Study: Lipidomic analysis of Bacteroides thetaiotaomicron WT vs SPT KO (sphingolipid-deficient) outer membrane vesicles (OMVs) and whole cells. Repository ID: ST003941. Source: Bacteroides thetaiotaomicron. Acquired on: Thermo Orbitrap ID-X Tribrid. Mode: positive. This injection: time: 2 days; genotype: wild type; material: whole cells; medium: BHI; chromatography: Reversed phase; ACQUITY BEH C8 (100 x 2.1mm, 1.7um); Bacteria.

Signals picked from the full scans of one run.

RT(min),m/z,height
8.22,1411.916,5.6e4
8.23,1376.912,3.6e5
8.23,722.544,3.3e5
8.23,1338.964,3.2e5
8.23,1328.476,2.7e5
8.23,1388.405,2.5e5
8.23,542.478,2.3e5
8.23,736.432,2.0e5
8.23,833.400,1.9e5
8.23,1361.269,1.8e5
8.23,1063.158,1.8e5
8.23,1032.705,1.6e5
8.23,1406.892,1.5e5
8.23,1408.903,1.5e5
8.23,1010.725,1.5e5
8.23,1383.426,1.3e5
8.23,770.927,1.3e5
8.23,1177.939,1.2e5
8.23,1422.904,1.1e5
8.23,1066.167,1.1e5
8.23,1343.468,1.1e5
8.23,1349.454,9.1e4
8.23,795.419,8.7e4
8.23,1077.165,8.3e4
8.23,743.941,7.6e4
8.23,1427.389,7.5e4
8.23,1097.150,7.5e4
8.23,1007.723,7.1e4
8.23,526.431,5.5e4
8.24,1048.180,3.4e5
8.24,678.982,3.2e5
8.24,1340.984,2.4e5
8.24,1198.917,2.4e5
8.24,693.473,2.4e5
8.24,1034.180,2.0e5
8.24,1390.913,1.9e5
8.24,1021.714,1.7e5
8.24,1356.959,1.2e5
8.24,689.973,1.2e5
8.24,1375.937,1.1e5
8.24,761.426,8.8e4
8.24,732.450,8.0e4
8.24,828.560,7.6e4
8.24,1086.676,7.5e4
8.24,1395.924,1.3e5
8.24,852.429,1.3e5
8.24,777.936,1.1e5
8.24,1364.445,7.7e4
8.24,761.476,7.7e4
8.24,766.439,7.7e4
8.24,1425.409,6.3e4
8.25,590.481,1.6e5
8.25,787.416,1.3e5
8.25,698.457,1.1e5
8.25,914.399,1.1e5
8.25,847.415,1.1e5
8.25,568.530,1.1e5
8.25,761.460,9.4e4
8.25,1082.675,9.4e4
8.25,936.355,9.1e4
8.25,773.435,9.1e4
8.25,788.914,9.0e4
8.25,1456.893,7.6e4
8.25,718.949,7.0e4
8.25,1220.899,6.4e4
8.25,840.561,5.3e4
8.26,555.444,2.1e5
8.26,900.384,1.3e5
8.26,628.598,7.5e4
8.26,791.421,7.1e4
8.26,838.413,2.9e5
8.26,540.535,2.0e5
8.26,875.388,8.2e4
8.26,812.414,7.4e4
8.26,1107.881,6.4e4
8.26,224.128,5.6e4
8.27,581.454,3.0e5
8.27,562.517,1.3e5
8.27,465.686,6.2e4
8.27,1093.898,2.4e5
8.27,576.499,1.8e5
8.27,593.475,1.8e5
8.27,1105.919,1.0e5
8.27,1074.961,8.6e4
8.27,626.216,6.7e4
8.27,588.520,5.7e4
8.28,1033.862,1.1e5
8.28,906.401,1.0e5
8.28,620.411,5.2e4
8.29,597.404,1.9e5
8.29,776.443,1.3e5
8.29,611.419,1.2e5
8.29,668.619,7.4e4
8.29,584.561,6.3e4
8.29,939.687,5.5e4
8.29,571.505,2.1e5
8.29,1063.851,1.7e5
8.29,607.945,1.3e5
8.29,592.494,1.1e5
8.29,544.494,1.1e5
8.29,603.421,9.0e4
8.29,636.921,7.9e4
8.29,736.513,6.9e4
8.29,598.504,6.9e4
8.29,734.533,6.8e4
8.29,942.372,6.8e4
8.29,598.453,6.3e4
8.29,679.407,6.2e4
8.30,520.436,1.1e5
8.30,665.392,8.7e4
8.30,948.786,8.5e4
8.30,737.517,5.4e4
8.31,568.494,2.7e5
8.31,714.507,8.7e4
8.31,1162.067,5.3e4
8.31,313.274,1.8e5
8.31,1059.877,1.7e5
8.31,968.761,5.2e4
8.32,536.165,1.4e5
8.34,738.507,3.2e5
8.34,967.757,8.2e4
8.34,580.494,6.8e4
8.35,492.441,1.6e5
8.35,1009.841,1.3e5
8.35,475.415,1.1e5
8.35,246.944,6.8e4
8.35,234.950,5.8e4
8.35,356.352,5.7e4
8.35,497.397,2.9e5
8.35,609.449,2.6e5
8.35,634.481,1.6e5
8.35,604.494,1.1e5
8.36,597.449,1.6e5
8.36,352.925,7.5e4
8.36,346.908,7.0e4
8.37,302.938,8.5e4
8.37,745.517,1.8e5
8.37,256.906,1.0e5
8.37,257.211,8.9e4
8.37,482.883,7.9e4
8.37,364.908,7.5e4
8.37,426.879,7.0e4
8.37,881.492,5.4e4
8.38,729.552,3.2e5
8.38,813.505,1.4e5
8.38,791.523,1.2e5
8.38,751.534,1.1e5
8.38,284.937,6.0e4
8.38,805.539,5.7e4
8.38,392.881,5.6e4
8.38,332.892,1.3e5
8.38,414.895,1.0e5
8.38,442.868,8.9e4
8.38,875.475,5.8e4
8.39,457.272,1.2e5
8.39,288.922,1.1e5
8.40,406.896,1.1e5
8.40,633.507,5.9e4
8.40,606.441,2.1e5
8.40,604.528,1.8e5
8.40,468.867,1.3e5
8.40,324.893,1.3e5
8.40,310.936,1.2e5
8.40,674.428,1.0e5
8.40,454.851,9.1e4
8.40,612.458,7.8e4
8.40,456.317,7.1e4
8.40,677.478,5.3e4
8.40,326.269,5.2e4
8.41,656.558,6.5e4
8.41,469.329,5.7e4
8.42,474.884,7.7e4
8.42,358.891,6.6e4
8.42,452.870,1.3e5
8.42,386.864,1.2e5
8.42,454.867,1.1e5
8.42,505.423,1.0e5
8.42,1073.894,5.3e4
8.43,455.313,2.1e5
8.43,338.909,1.5e5
8.43,859.606,8.9e4
8.43,428.852,6.7e4
8.43,298.894,5.6e4
8.43,572.826,5.6e4
8.43,577.423,5.3e4
8.44,282.905,1.1e5
8.44,318.876,8.5e4
8.45,605.531,6.4e4
8.45,456.864,5.2e4
8.46,576.533,2.0e5
8.46,712.489,1.2e5
8.46,920.416,9.6e4
8.46,931.391,7.8e4
8.46,930.387,7.2e4
8.46,852.429,3.8e5
8.46,554.551,2.9e5
8.46,866.444,2.2e5
8.46,888.400,2.2e5
8.46,790.458,1.7e5
8.46,821.416,1.3e5
